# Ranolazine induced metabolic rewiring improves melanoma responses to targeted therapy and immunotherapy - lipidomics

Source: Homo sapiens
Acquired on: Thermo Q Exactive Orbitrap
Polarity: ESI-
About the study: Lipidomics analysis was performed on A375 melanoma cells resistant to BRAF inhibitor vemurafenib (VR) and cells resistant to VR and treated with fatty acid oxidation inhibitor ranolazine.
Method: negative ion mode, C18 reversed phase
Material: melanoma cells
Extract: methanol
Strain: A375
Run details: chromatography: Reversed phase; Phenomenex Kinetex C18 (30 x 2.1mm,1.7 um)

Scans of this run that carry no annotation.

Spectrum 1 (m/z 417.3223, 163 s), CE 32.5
59.0124 999

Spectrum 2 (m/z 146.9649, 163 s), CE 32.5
61.9869 999
92.0990 14

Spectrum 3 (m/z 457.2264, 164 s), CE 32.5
115.9194 999
100.9325 280
92.1010 133
116.9272 129
172.9537 103
368.9525 62
172.0551 58
72.9100 56
59.0124 54
57.0073 46
54.9744 45

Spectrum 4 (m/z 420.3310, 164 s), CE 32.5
59.0124 999
61.9869 414
61.0166 212
60.0157 153
142.8555 60
92.0990 60
83.9583 58
410.9958 56
112.1223 53
50.0515 52
240.9572 52

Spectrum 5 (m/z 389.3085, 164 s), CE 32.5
59.0124 999
214.8518 11

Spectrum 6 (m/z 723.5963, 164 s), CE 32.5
283.2647 999
92.0984 86
723.6048 56
236.9947 38
352.7926 34
365.9520 34
298.1558 31
73.0106 30
64.0478 29
64.0435 28

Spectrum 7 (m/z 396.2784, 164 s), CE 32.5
92.1028 999
334.4025 808
175.0267 726
110.1456 723
104.1406 712

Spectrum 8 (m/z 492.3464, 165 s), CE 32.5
78.9576 999
196.0373 957
492.3470 727
61.9869 341
345.7586 271
77.9748 230
242.8919 225
417.6995 219
82.0795 215
150.0689 214
195.8820 210
161.1818 204

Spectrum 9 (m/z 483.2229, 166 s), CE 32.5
483.2240 999
99.9244 729
115.9192 440
126.9290 416
282.7206 230
357.7539 227
140.1126 220
259.2954 210
311.6679 194

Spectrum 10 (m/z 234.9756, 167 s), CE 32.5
59.0124 999
92.0981 52
207.9520 42
92.1041 42
234.9733 27
188.2304 25
68.9593 21

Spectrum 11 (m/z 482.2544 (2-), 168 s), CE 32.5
78.9575 999
283.2639 987
241.0116 921
96.9684 835
303.2328 565
152.9954 435
831.9892 301
712.2486 272
502.6986 248
445.4375 248
113.3022 231
78.5171 204
194.7482 201
74.5595 196

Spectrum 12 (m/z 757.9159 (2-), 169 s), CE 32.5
113.0232 999
290.0890 895
673.2351 687
998.7631 548
1452.4418 535
832.4275 493
492.8215 466
1059.5519 456
530.4030 436
216.5899 423
120.1600 362
105.4842 360

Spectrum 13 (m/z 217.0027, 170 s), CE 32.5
59.0124 999
174.9918 427
217.0018 209
61.9870 202
170.8865 83
161.9118 40
68.9355 37
87.0075 37
71.0125 33

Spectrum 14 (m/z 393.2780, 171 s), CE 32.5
188.4341 999
151.0121 983
86.5398 934
87.7863 918
107.5364 914
92.1018 822
62.7646 820
66.6862 817
66.4301 754

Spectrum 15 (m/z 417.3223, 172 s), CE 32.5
59.0124 999
92.1035 15
92.0980 14

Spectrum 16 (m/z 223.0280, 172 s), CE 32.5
223.0281 999
59.0124 50
88.7287 34
64.5424 33
110.2091 30
62.6917 28
88.9397 28
77.1776 27

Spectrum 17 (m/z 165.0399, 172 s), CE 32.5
149.0085 999
165.0402 178
74.9893 84
92.9999 27
91.0205 26
83.0236 18
121.0284 16
138.0549 15
108.1002 14
107.0874 13
135.1380 13
150.0689 12
75.0470 11

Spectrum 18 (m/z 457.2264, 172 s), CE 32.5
115.9195 999
100.9323 302
116.9272 84
92.0989 67
172.9542 67
100.9381 58
306.3474 55
107.9117 49
226.0785 48
59.0124 45
62.9746 41

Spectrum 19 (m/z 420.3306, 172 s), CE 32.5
59.0125 999
61.9869 451
59.0151 207
61.0166 192
99.8582 168
275.2761 157
140.9639 139
52.9245 109

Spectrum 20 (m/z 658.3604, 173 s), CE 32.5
61.9869 999
92.1028 86
59.0124 64
563.3869 37
383.0331 35
353.8070 33

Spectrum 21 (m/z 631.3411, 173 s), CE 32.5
92.0985 999
576.8517 360
207.1014 350
536.6772 321
127.0812 319
173.0673 318
112.0574 312
250.1848 295
71.0345 281

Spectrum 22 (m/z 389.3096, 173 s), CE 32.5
59.0124 999
83.0237 18

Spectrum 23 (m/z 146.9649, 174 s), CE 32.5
61.9869 999
92.0984 11
92.1032 11

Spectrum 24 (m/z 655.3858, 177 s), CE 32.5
59.0124 999
92.1010 35
651.7445 30
534.5450 26
449.0408 25
180.9344 24
554.8223 24
535.8472 23
392.8070 23
90.0895 22

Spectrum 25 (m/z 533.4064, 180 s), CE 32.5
59.0124 999
473.3849 657
92.0978 348
92.1040 229
387.2829 144
386.9607 135
224.7397 118
181.2312 115
166.7996 107

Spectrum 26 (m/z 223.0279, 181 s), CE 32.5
223.0280 999
92.0980 61
74.9892 37
92.1042 34
149.0076 18
53.0811 14

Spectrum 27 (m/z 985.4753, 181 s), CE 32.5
485.6951 999
596.9764 922
180.8987 911
283.2647 893
547.2515 880
97.0056 879
364.3530 866
358.3918 831
269.3146 789
94.8878 721

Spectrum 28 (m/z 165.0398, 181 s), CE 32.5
149.0085 999
165.0403 213
74.9894 75
92.1024 70
91.0208 32
121.0283 29
92.9999 26

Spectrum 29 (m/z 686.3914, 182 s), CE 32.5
61.9869 999
59.0123 147
426.9948 87
274.7357 72
404.2222 65
169.2055 60

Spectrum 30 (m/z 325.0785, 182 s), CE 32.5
325.0782 999
177.0400 261
282.6866 198
50.0372 139
